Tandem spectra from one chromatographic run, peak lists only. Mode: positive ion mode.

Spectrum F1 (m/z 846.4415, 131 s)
strong (>30%): 119.0859 415.2117 135.0807
medium (5-30%): 107.0862 416.2137 69.0342
weak (<5%): 281.1377 120.0892 129.0551 147.0654 91.9289 83.0499 85.0291 111.0445 91.0546 133.0651 432.2380 91.9350

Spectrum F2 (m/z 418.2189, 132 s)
strong (>30%): 119.0859 120.0891
medium (5-30%): 121.0925
weak (<5%): 135.0806 91.0548 107.0860 136.0840 108.0893 92.0582 69.0342 133.0652 137.0868

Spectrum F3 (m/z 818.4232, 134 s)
strong (>30%): 119.0858 415.2113
medium (5-30%): 135.0807 387.1923 331.1313 107.0862
weak (<5%): 69.0343 416.2145 175.0160 120.0889 281.1387 91.9324 673.4977 129.0551 217.8685 343.8608 89.0601 197.9987 83.0500 109.0666 57.0349 111.0450

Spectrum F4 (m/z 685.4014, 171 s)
strong (>30%): 685.3930
medium (5-30%): 91.0580 73.0475 359.0287 167.0562 360.0298 429.0896 430.0905 225.0431
weak (<5%): 239.0949 285.0100 355.0709 299.0620 361.0273 431.0863 184.0734 149.0449 91.9328 104.1076 300.0626 286.0097 356.0684 93.0370 403.4903 92.0573 535.6551

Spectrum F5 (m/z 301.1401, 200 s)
strong (>30%): 301.1417
medium (5-30%): 91.9315 106.0655
weak (<5%): 107.0691 88.9194 162.1611 112.0993 143.8267 131.1251 124.9330

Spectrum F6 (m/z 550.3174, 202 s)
strong (>30%): 119.0859
medium (5-30%): 133.0650 237.1645 135.0809 59.0612
weak (<5%): 533.2949 309.1349 120.0894 83.0499 279.1233 88.1127 91.9303 90.0636 532.3805 111.0443 91.0546 129.0545 133.0864 107.0858 184.0746 69.0341 498.6054 104.1076 71.0860

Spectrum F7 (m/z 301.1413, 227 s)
strong (>30%): 301.1420
medium (5-30%): 106.0654
weak (<5%): 282.2800 91.9344 91.9287 89.0604 131.9491 138.8773 133.0865

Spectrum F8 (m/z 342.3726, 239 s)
strong (>30%): 342.3731
medium (5-30%): 301.1410 105.0340 163.0752
weak (<5%): 239.0020 91.9317 123.0472 71.0864 57.9450

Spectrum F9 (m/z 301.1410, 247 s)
strong (>30%): 301.1425
medium (5-30%): 106.0655 91.9336
weak (<5%): 89.0599 91.9287 193.7878 111.9788 128.1305

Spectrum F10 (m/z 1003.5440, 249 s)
strong (>30%): 659.2865
medium (5-30%): 367.2443 660.2916 91.9302 104.1076
weak (<5%): 655.7182 735.3705 898.9390 292.9286 307.2566 208.2055

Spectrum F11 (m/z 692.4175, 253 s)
strong (>30%): 119.0859
medium (5-30%): 675.3863 133.0653
weak (<5%): 91.9314 288.3098 539.1048 120.0892 219.1742 104.1078 59.0613 111.0452 107.0496 138.1509 410.3732

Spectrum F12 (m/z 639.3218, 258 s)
strong (>30%): 331.1306 639.3209 433.1545 175.0156 117.0104 181.0262 83.0498 377.0907 387.1922
medium (5-30%): 147.0209 369.1835 321.0291 165.0311 275.0670 57.0708 583.2570 227.0467 147.1172 101.0605 313.1201 159.0209
weak (<5%): 434.1573 104.1076 91.9331 71.0500 71.0366 231.0787 582.2472

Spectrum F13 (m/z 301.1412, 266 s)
strong (>30%): 301.1415
weak (<5%): 106.0655 91.9332 62.0609 91.9279 102.0919 113.8434 111.9361 61.0190

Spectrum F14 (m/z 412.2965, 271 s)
strong (>30%): 376.3187 412.2955
medium (5-30%): 377.3224 59.0612
weak (<5%): 91.9318 301.1418 376.3693 189.0167

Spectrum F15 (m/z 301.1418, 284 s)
strong (>30%): 301.1417
weak (<5%): 62.0608 106.0654 91.9296 91.9344 68.0722

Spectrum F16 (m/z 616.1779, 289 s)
strong (>30%): 616.1768 557.1642 498.1503
medium (5-30%): 558.1683
weak (<5%): 499.1543 91.9285 91.9348 61.9075 104.1078 348.9887 557.2342 186.0246

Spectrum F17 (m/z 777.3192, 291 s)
strong (>30%): 616.1777 116.1438 557.1650
medium (5-30%): 617.1800 498.1494 711.4200 91.9311 535.8604 577.8227
weak (<5%): 487.4775 246.9346 59.0609 146.9654

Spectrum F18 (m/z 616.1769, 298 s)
strong (>30%): 616.1772 557.1640
medium (5-30%): 498.1508 558.1696
weak (<5%): 104.1077 499.1507 91.9302 61.9077 497.1443 484.1366 105.1107 547.3599 498.0791 59.0612 488.2840 354.9390 543.1477 88.1130 76.0639 86.0970

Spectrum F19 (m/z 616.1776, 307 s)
strong (>30%): 616.1772 557.1635
medium (5-30%): 498.1507 558.1669
weak (<5%): 104.1075 499.1518 88.1125 61.9076 547.3560 483.1287 363.1797 61.9049 236.7751 426.2643 491.1187 151.8253 133.9247 79.0694 124.1186 81.9435

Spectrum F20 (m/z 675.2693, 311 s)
strong (>30%): 616.1769 557.1664
medium (5-30%): 675.2629 617.1808 498.1505 59.0613 91.9340 407.1390 91.9282
weak (<5%): 104.1074 558.1702 614.1882 91.9174 209.0508

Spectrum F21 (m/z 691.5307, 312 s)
strong (>30%): 691.5293
medium (5-30%): 309.2785 91.9315 184.0737
weak (<5%): 453.2965 631.1894 379.2648 86.0969 163.9469 142.8924

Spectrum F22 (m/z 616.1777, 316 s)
strong (>30%): 616.1774 557.1645
medium (5-30%): 498.1504 558.1661
weak (<5%): 499.1517 61.9076 497.1418 104.1076 556.1735 84.9282 522.9774 268.9105 93.0375 96.8709 61.9049 124.8602 91.9342

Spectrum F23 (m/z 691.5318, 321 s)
strong (>30%): 691.5311 91.9323
medium (5-30%): 413.2697 184.0742 484.3758 453.2952 338.2090 59.0613

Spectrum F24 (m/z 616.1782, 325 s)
strong (>30%): 616.1771 557.1639 171.1380
medium (5-30%): 498.1512 172.1412 558.1657
weak (<5%): 57.0707 499.1527 61.9076 497.1475 557.0782 91.9317 104.1073 67.0201 266.2449 286.0888 171.1612 277.1721 63.0778 61.9049

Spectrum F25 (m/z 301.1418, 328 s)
strong (>30%): 301.1414
medium (5-30%): 106.0656 91.9332
weak (<5%): 91.9279 102.0917 106.1384 63.9886

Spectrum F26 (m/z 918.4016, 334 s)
strong (>30%): 656.1705
medium (5-30%): 638.1570 657.1711 521.1400 91.9318 594.1664 184.0738 522.1446
weak (<5%): 555.7487 462.9807 402.7860 249.0332 181.8420 195.2295

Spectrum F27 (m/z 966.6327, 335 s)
strong (>30%): 259.1694
medium (5-30%): 203.1069 260.1723 184.0733
weak (<5%): 91.9341 91.9281 188.0836 637.4024

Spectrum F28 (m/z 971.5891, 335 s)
strong (>30%): 971.5872 184.0732
medium (5-30%): 91.9288 91.9339 86.0971
weak (<5%): 107.9557 767.9168 433.3987 529.2792

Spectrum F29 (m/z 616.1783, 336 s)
strong (>30%): 616.1771 557.1640
medium (5-30%): 498.1505 558.1678
weak (<5%): 499.1508 61.9076 91.9290 59.0612 91.9345 171.1383 497.1520 484.1335 61.9048 88.1126 575.0543 468.9277

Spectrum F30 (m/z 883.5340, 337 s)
strong (>30%): 883.5328
medium (5-30%): 184.0733 91.9289 219.1755 91.9345 641.9982 494.7717 259.0884 183.9744 202.0994
weak (<5%): 215.7998

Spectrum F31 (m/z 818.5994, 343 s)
strong (>30%): 199.1696
medium (5-30%): 818.5972 91.9332 57.0709 184.0742 591.4251
weak (<5%): 564.0757 473.9537 508.9180 121.0655 71.0864 59.0612 100.0397 114.0190

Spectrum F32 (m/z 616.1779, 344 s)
strong (>30%): 616.1773 557.1633
medium (5-30%): 498.1508 558.1664
weak (<5%): 91.9318 499.1544 61.9077 95.9965 97.1122 129.8820 59.0614

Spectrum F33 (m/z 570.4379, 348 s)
strong (>30%): 171.1381
medium (5-30%): 59.0612 91.9321 570.4335
weak (<5%): 73.0291 88.1125 57.0707 89.0606 302.3552 92.0440 503.7443

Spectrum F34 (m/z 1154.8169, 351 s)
strong (>30%): 227.2009 1154.8175
medium (5-30%): 91.9327 897.1357 184.0747 336.9868 135.0997 82.0552

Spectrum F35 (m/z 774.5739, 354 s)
strong (>30%): 199.1694
medium (5-30%): 774.5677 91.9315 57.0709
weak (<5%): 200.1733 378.8377 71.0865 94.0969 121.0656 89.0607 345.0732 87.0447 370.0260 95.0866

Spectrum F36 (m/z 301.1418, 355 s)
strong (>30%): 301.1415
medium (5-30%): 106.0655
weak (<5%): 91.9315 102.0920 89.0600 179.1434 297.8919 67.9474 71.0110

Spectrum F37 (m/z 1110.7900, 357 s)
strong (>30%): 227.2009 1110.7952
medium (5-30%): 91.9333 91.9279 228.2044
weak (<5%): 184.0735 233.1898 89.0605 133.0875 277.2164 406.3346 288.0651 104.1072

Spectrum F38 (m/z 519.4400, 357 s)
strong (>30%): 519.4410 59.0614 91.9336
medium (5-30%): 184.0744 107.8808 95.0911
weak (<5%): 57.0728

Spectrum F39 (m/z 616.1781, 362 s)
strong (>30%): 616.1776 557.1642 498.1498
medium (5-30%): 558.1670 91.9303
weak (<5%): 499.1483 497.1448 61.9077 436.4206 192.8839 193.8909 59.0613 345.8517 412.4492 91.9357 148.1250

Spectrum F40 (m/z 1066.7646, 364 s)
strong (>30%): 227.2007 1066.7635
medium (5-30%): 184.0734 91.9310
weak (<5%): 233.1911 121.0649 228.2042 89.0604 970.7182 528.1939 523.6147 87.0451 384.9016 296.2229

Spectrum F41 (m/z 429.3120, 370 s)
strong (>30%): 390.3344 391.3377
medium (5-30%): 429.3134 392.3421 376.3206 91.9331
weak (<5%): 377.3244 174.1496 390.3830 59.0615 91.9278 393.3449 88.1136 230.8885 104.9045 279.2668 73.9177

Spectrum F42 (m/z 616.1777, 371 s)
strong (>30%): 616.1770 557.1652 498.1515
medium (5-30%): 89.0603 91.9326
weak (<5%): 558.1688 499.1541 133.0865 406.0916 87.0442 125.9283 59.0812

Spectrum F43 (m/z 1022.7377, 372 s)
strong (>30%): 227.2007 1022.7352
medium (5-30%): 184.0737 91.9308
weak (<5%): 86.0967 89.0604 259.1705 124.9999 228.2043 71.0865 147.0803 121.0651 762.3877 135.0813 959.9386 494.1636 277.2162 210.2189

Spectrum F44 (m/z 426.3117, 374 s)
strong (>30%): 390.3345 426.3109
medium (5-30%): 391.3381 88.1138 376.3182

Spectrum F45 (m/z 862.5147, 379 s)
strong (>30%): 184.0735
medium (5-30%): 86.0972 862.5021 125.0002
weak (<5%): 91.9305 308.9029 797.4413 536.8120 186.1701 76.0144

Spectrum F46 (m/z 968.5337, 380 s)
strong (>30%): 184.0733
medium (5-30%): 86.0970 968.5239 91.9296 125.0000 91.9353
weak (<5%): 230.2272 442.2236 603.6904 175.0062 163.0656 175.8884

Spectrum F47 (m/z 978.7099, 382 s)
strong (>30%): 227.2008 978.7130
medium (5-30%): 184.0740 228.2042 233.1900
weak (<5%): 91.9327 121.0651 133.0859 277.2157 89.0605 95.0863 611.6578 86.0975 87.0447

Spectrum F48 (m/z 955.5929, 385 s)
strong (>30%): 955.5936 184.0736
medium (5-30%): 91.9288 219.1755 677.4082 86.0976 91.9351
weak (<5%): 125.0006 369.2044 301.1786 443.2422 420.8538 910.2642 312.0021 511.1050 148.1274 163.1125

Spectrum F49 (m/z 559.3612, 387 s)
strong (>30%): 559.3609
medium (5-30%): 91.9296 59.0612
weak (<5%): 526.9570 361.7102 299.2936 199.1633

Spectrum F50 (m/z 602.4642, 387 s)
strong (>30%): 602.4637 300.2901
medium (5-30%): 91.9330 70.0659 146.1177
weak (<5%): 132.1020 301.2944 86.0973 66.9409 59.0612 197.8529 258.9151 57.0706 96.8908 71.0103 66.9066 58.9560

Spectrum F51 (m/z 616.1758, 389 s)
strong (>30%): 616.1774 557.1624
medium (5-30%): 498.1512 558.1661
weak (<5%): 91.9289 91.9349 499.1523 545.6433 613.8009 294.2556 123.8327 375.8312 50.9865

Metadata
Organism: Homo sapiens
MS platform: Q-Exactive
Preparation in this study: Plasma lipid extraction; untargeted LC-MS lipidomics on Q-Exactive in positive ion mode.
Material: plasma
Clinical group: early-stage lung cancer
Method: positive mode LC-MS, Q-Exactive
Data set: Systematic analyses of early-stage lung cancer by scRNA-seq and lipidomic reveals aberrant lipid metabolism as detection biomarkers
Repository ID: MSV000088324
